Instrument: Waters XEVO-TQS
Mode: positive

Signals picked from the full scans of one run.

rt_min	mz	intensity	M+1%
0.10	513.737	3.3e7	-
0.30	714.790	2.8e7	-
0.34	832.370	3.1e7	-
0.36	831.666	2.8e7	-
0.38	832.754	2.8e7	-
0.40	714.982	2.8e7	-
0.42	487.685	2.9e7	-
0.46	714.918	2.8e7	-
0.48	240.010	3.2e7	-
0.48	239.882	3.2e7	-
0.48	760.171	3.0e7	-
0.48	714.854	2.8e7	-
0.50	158.255	3.1e7	-
0.50	158.319	2.8e7	-
0.51	408.757	3.0e7	-
0.53	327.330	2.6e7	-
0.61	331.555	4.2e7	-
0.61	683.362	3.0e7	-
0.63	734.184	3.1e7	-
0.67	734.120	3.6e7	-
0.67	612.249	2.8e7	-
0.72	157.871	2.8e7	-
0.76	832.114	3.1e7	-
0.78	712.422	3.1e7	-
0.80	408.757	3.3e7	-
0.82	760.107	3.3e7	-
0.82	714.854	3.0e7	-
0.93	752.298	3.4e7	-
0.97	686.435	2.6e7	-
1.03	408.693	2.9e7	-
1.05	158.255	2.8e7	-
1.05	760.171	2.6e7	-
1.10	709.221	3.1e7	-
1.12	683.362	2.9e7	-
1.12	157.935	2.8e7	-
1.14	734.184	3.5e7	-
1.14	714.854	2.8e7	-
1.16	831.666	3.0e7	-
1.16	714.918	3.0e7	-
1.16	832.434	2.8e7	-
1.18	327.330	2.9e7	-
1.18	832.114	2.8e7	-
1.28	326.433	3.2e7	-
1.28	158.319	2.4e7	-
1.28	157.807	2.4e7	-
1.29	245.387	2.8e7	-
1.31	388.272	2.1e7	-
1.31	388.336	2.0e7	-
1.35	157.935	2.8e7	-
1.35	157.999	2.8e7	-
1.37	759.019	3.6e7	-
1.37	611.609	3.3e7	-
1.37	759.787	3.2e7	-
1.37	759.147	3.2e7	-
1.37	612.121	3.1e7	-
1.37	759.531	3.0e7	-
1.37	759.275	3.0e7	-
1.37	612.185	2.9e7	-
1.37	757.419	2.9e7	-
1.37	759.723	2.8e7	-
1.37	759.659	2.8e7	-
1.37	760.171	2.8e7	-
1.37	158.127	2.7e7	-
1.37	760.235	2.6e7	-
1.39	686.243	3.1e7	-
1.39	759.979	3.0e7	-
1.39	831.794	2.9e7	-
1.39	831.986	2.8e7	-
1.39	831.858	2.7e7	-
1.39	832.050	2.7e7	-
1.41	759.467	3.1e7	-
1.41	760.043	2.9e7	-
1.41	831.730	2.5e7	-
1.43	832.114	2.6e7	-
1.43	831.666	2.6e7	-
1.45	759.851	3.2e7	-
1.45	611.929	3.2e7	-
1.45	832.434	2.5e7	-
1.47	760.107	2.9e7	-
1.49	513.737	4.7e7	-
1.50	388.336	2.7e7	-
1.50	326.369	2.4e7	-
1.52	487.685	4.8e7	-
1.52	459.775	4.8e7	-
1.52	515.850	4.1e7	-
1.52	487.749	4.0e7	-
1.52	459.839	3.5e7	-
1.54	388.208	2.9e7	-
1.54	388.080	2.8e7	-
1.54	387.888	2.7e7	-
1.54	388.016	2.6e7	-
1.60	362.730	2.9e7	-
1.60	326.177	2.6e7	-
1.60	325.985	2.1e7	-
1.62	362.666	4.3e7	-
1.62	240.330	4.2e7	-
1.62	240.394	3.9e7	-
1.62	239.882	3.7e7	-
1.64	240.138	4.9e7	-
1.64	240.266	4.4e7	-
1.64	239.946	4.2e7	-
1.64	240.010	4.2e7	-
1.64	240.458	4.0e7	-
1.64	239.818	3.6e7	-
1.64	240.522	3.4e7	-
1.64	239.754	3.1e7	-
1.64	305.692	2.4e7	-
1.64	326.049	2.1e7	-
1.83	778.861	2.1e7	-
1.88	832.178	3.1e7	-
1.88	833.010	2.7e7	-
1.88	833.266	2.3e7	-
1.90	832.626	3.2e7	-
1.90	831.666	3.2e7	-
1.90	832.946	3.0e7	-
1.90	832.434	3.0e7	-
1.90	832.882	2.8e7	-
1.90	760.363	2.7e7	-
1.90	687.075	2.1e7	-
1.92	751.082	1.3e8	-
1.92	750.890	1.3e8	-
1.92	750.826	1.3e8	-
1.92	750.954	1.3e8	-
1.92	751.018	1.3e8	-
1.92	751.146	1.3e8	-
1.92	750.634	1.3e8	-
1.92	751.210	1.3e8	-
1.92	751.274	1.2e8	-
1.92	751.338	1.1e8	-
1.92	750.506	1.0e8	-
1.92	751.402	1.0e8	-
1.92	751.466	9.3e7	-
1.92	750.442	8.9e7	-
1.92	751.530	8.6e7	-
1.92	751.978	7.7e7	-
1.92	751.722	7.6e7	-
1.92	751.658	7.5e7	-
1.92	751.914	7.5e7	-
1.92	751.594	7.4e7	-
1.92	751.786	7.2e7	-
1.92	752.042	6.9e7	-
1.92	752.234	5.6e7	-
1.92	752.298	5.3e7	-
1.92	752.362	4.4e7	-
1.92	750.314	3.4e7	-
1.92	832.114	3.3e7	-
1.92	736.809	3.3e7	-
1.92	736.937	3.2e7	-
1.92	737.065	3.1e7	-
1.92	712.486	3.0e7	-
1.92	832.498	2.9e7	-
1.92	736.680	2.8e7	-
1.92	833.138	2.7e7	-
1.92	831.538	2.7e7	-
1.92	833.586	2.7e7	-
1.92	752.554	2.6e7	-
1.92	833.650	2.6e7	-
1.92	831.474	2.6e7	-
1.92	833.906	2.4e7	-
1.92	752.682	2.3e7	-
1.92	752.618	2.3e7	-
1.92	694.948	2.2e7	-
1.92	834.162	2.1e7	-
1.94	750.698	1.3e8	-
1.94	750.762	1.3e8	-
1.94	750.570	1.2e8	-
1.94	752.106	7.0e7	-
1.94	752.490	3.7e7	-
1.94	752.426	3.6e7	-
1.94	694.500	3.6e7	-
1.94	832.050	3.5e7	-
1.94	737.129	3.3e7	-
1.94	736.873	3.3e7	-
1.94	736.745	3.3e7	-
1.94	737.001	3.2e7	-
1.94	832.690	3.1e7	-
1.94	831.602	3.0e7	-
1.94	736.617	2.9e7	-
1.94	692.259	2.8e7	-
1.94	760.299	2.8e7	-
1.94	833.330	2.7e7	-
1.94	833.458	2.7e7	-
1.94	612.313	2.7e7	-
1.94	535.949	2.6e7	-
1.94	833.778	2.5e7	-
1.94	834.098	2.4e7	-
1.94	686.563	2.4e7	-
1.94	760.491	2.4e7	-
1.94	752.746	2.3e7	-
1.94	612.377	2.2e7	-
1.96	535.757	2.4e7	-
1.96	686.627	2.1e7	-
1.98	712.422	3.8e7	-
1.98	694.564	3.0e7	-
2.00	709.221	3.9e7	-
2.02	760.235	2.7e7	-
2.02	834.034	2.5e7	-
2.02	535.821	2.4e7	-
2.04	760.171	3.1e7	-
2.04	694.692	2.4e7	-
2.06	513.737	4.6e7	-
2.06	515.786	4.6e7	-
2.06	515.850	4.3e7	-
2.06	245.387	3.2e7	-
2.06	833.074	2.7e7	-
2.06	686.499	2.6e7	-
2.08	694.628	2.6e7	-
2.08	515.914	2.6e7	-
2.08	833.970	2.5e7	-
2.09	487.557	5.4e7	-
2.09	487.621	4.9e7	-
2.09	487.685	3.9e7	-
2.09	487.749	3.3e7	-
2.09	833.714	2.7e7	-
2.09	536.141	2.4e7	-
2.11	833.842	2.4e7	-
2.13	244.619	3.6e7	-
2.13	832.562	3.2e7	-
2.13	832.818	3.1e7	-
2.13	832.754	3.1e7	-
2.13	714.790	3.0e7	-
2.13	832.306	2.9e7	-
2.13	833.394	2.6e7	-
2.15	459.711	5.1e7	-
2.15	459.775	3.7e7	-
2.15	459.839	2.7e7	-
2.15	714.598	2.5e7	-
2.17	832.370	2.9e7	-
2.17	686.435	2.9e7	-
2.17	715.110	2.5e7	-
2.19	244.555	3.0e7	-
2.19	715.046	2.8e7	-
2.21	714.982	3.2e7	-
2.21	714.534	3.0e7	-
2.21	734.248	2.9e7	-
2.21	714.918	2.8e7	-
2.21	714.662	2.8e7	-
2.21	714.726	2.7e7	-
2.21	833.522	2.6e7	-
2.23	409.461	3.2e7	-
2.23	714.854	3.1e7	-
2.23	536.013	2.5e7	-
2.27	409.397	4.4e7	-
2.27	326.433	4.1e7	-
2.27	408.693	4.1e7	-
2.27	327.266	3.7e7	-
2.27	388.336	3.3e7	-
2.27	734.184	3.2e7	-
2.27	408.629	3.2e7	-
2.27	388.208	3.1e7	-
2.27	327.330	2.9e7	-
2.27	409.525	2.6e7	-
2.30	694.436	3.9e7	-
2.30	362.666	3.6e7	-
2.38	240.138	3.4e7	-
2.38	240.010	3.3e7	-
2.40	240.330	3.3e7	-
2.40	240.074	3.2e7	-
2.42	240.202	3.5e7	-
2.42	240.266	3.5e7	-
2.42	239.946	3.3e7	-
2.42	240.394	3.2e7	-
2.42	683.362	3.1e7	-
2.42	240.458	2.7e7	-
2.44	239.882	3.0e7	-
2.49	245.323	2.8e7	-
2.59	686.435	2.7e7	-
2.63	487.685	2.7e7	-
2.70	752.298	2.8e7	-
2.76	157.743	3.8e7	-
2.76	709.221	3.5e7	-
2.78	157.935	3.9e7	-
2.78	157.871	3.9e7	-
2.78	157.999	3.8e7	-
2.78	158.063	3.7e7	-
2.78	331.555	3.7e7	-
2.78	157.807	3.5e7	-
2.78	158.191	3.5e7	-
2.78	157.679	3.0e7	-
2.78	832.882	2.7e7	-
2.80	158.127	4.0e7	-
2.80	158.255	3.8e7	-
2.80	158.319	3.5e7	-
2.84	244.683	2.8e7	-
2.86	487.685	2.9e7	-
2.86	686.435	2.8e7	-
2.87	240.330	3.1e7	-
2.89	683.362	2.9e7	-
2.95	244.747	3.0e7	-
3.05	515.850	2.7e7	-
3.07	694.500	2.9e7	-
3.07	240.394	2.8e7	-
3.08	831.666	3.1e7	-
3.16	409.461	2.7e7	-
3.16	240.010	2.7e7	-
3.22	734.248	3.0e7	-
3.24	760.235	2.8e7	-
3.29	326.433	3.1e7	-
3.33	245.323	3.0e7	-
3.39	832.946	2.7e7	-
3.41	409.461	3.4e7	-
3.41	832.690	3.2e7	-
3.41	832.178	2.9e7	-
3.41	832.882	2.8e7	-
3.41	832.754	2.7e7	-
3.45	709.221	3.2e7	-
3.48	831.538	2.8e7	-
3.58	513.737	3.8e7	-
3.58	409.461	3.4e7	-
3.60	113.119	3.5e7	-
3.60	112.543	3.1e7	-
3.66	733.800	6.6e7	-
3.67	734.056	5.2e7	-
3.67	734.184	5.0e7	-
3.67	734.120	4.8e7	-
3.67	112.991	3.8e7	-
3.67	408.693	3.6e7	-
3.69	112.799	4.0e7	-
3.69	832.626	3.5e7	-
3.69	832.818	3.2e7	-
3.71	686.307	4.3e7	-
3.71	831.730	4.1e7	-
3.71	831.858	3.9e7	-
3.71	831.922	3.8e7	-
3.71	831.666	3.6e7	-
3.71	833.074	3.3e7	-
3.73	158.319	6.9e7	-
3.73	158.383	5.6e7	-
3.73	535.949	5.4e7	-
3.73	535.821	5.0e7	-
3.73	683.362	4.2e7	-
3.73	536.333	4.2e7	-
3.73	535.565	4.2e7	-
3.73	759.915	4.1e7	-
3.73	759.211	4.1e7	-
3.73	759.403	4.0e7	-
3.73	327.266	3.8e7	-
3.73	832.882	3.4e7	-
3.73	536.397	3.3e7	-
3.75	158.191	8.4e7	-
3.75	158.063	8.4e7	-
3.75	157.999	8.1e7	-
3.75	157.935	7.8e7	-
3.75	157.871	7.6e7	-
3.75	158.255	7.5e7	-
3.75	157.807	7.3e7	-
3.75	157.743	7.3e7	-
3.75	157.679	6.5e7	-
3.75	611.545	5.9e7	-
3.75	157.615	5.9e7	-
3.75	305.628	4.2e7	-
3.75	157.551	4.2e7	-
3.75	408.757	3.9e7	-
3.75	760.043	3.8e7	-
3.75	832.434	3.6e7	-
3.75	831.794	3.6e7	-
3.75	487.685	3.5e7	-
3.75	832.498	3.4e7	-
3.77	612.121	5.6e7	-
3.77	612.185	5.5e7	-
3.77	612.313	4.5e7	-
3.77	759.275	3.9e7	-
3.77	831.986	3.7e7	-
3.77	760.171	3.6e7	-
3.77	112.607	3.6e7	-
3.77	832.050	3.5e7	-
3.79	158.127	7.9e7	-
3.79	536.013	5.1e7	-
3.79	536.205	4.8e7	-
3.79	535.629	4.4e7	-
3.79	331.555	4.0e7	-
3.79	612.377	3.9e7	-
3.79	612.441	3.8e7	-
3.79	535.501	3.7e7	-
3.79	760.107	3.6e7	-
3.79	240.010	3.6e7	-
3.79	760.235	3.5e7	-
3.81	536.077	5.6e7	-
3.81	535.885	5.1e7	-
3.81	535.757	4.7e7	-
3.81	612.249	4.7e7	-
3.81	535.693	4.7e7	-
3.81	536.269	4.3e7	-
3.81	334.692	4.0e7	-
3.81	686.435	3.5e7	-
3.83	485.764	5.1e7	-
3.85	536.141	5.1e7	-
3.85	609.369	4.3e7	-
3.85	112.927	4.1e7	-
3.85	112.991	4.1e7	-
3.85	112.671	4.0e7	-
3.85	113.055	3.8e7	-
3.87	750.890	1.3e8	-
3.87	750.954	1.3e8	-
3.87	751.018	1.3e8	-
3.87	750.762	1.3e8	-
3.87	112.863	4.3e7	-
3.88	750.506	1.3e8	-
3.88	750.570	1.3e8	-
3.88	750.634	1.3e8	-
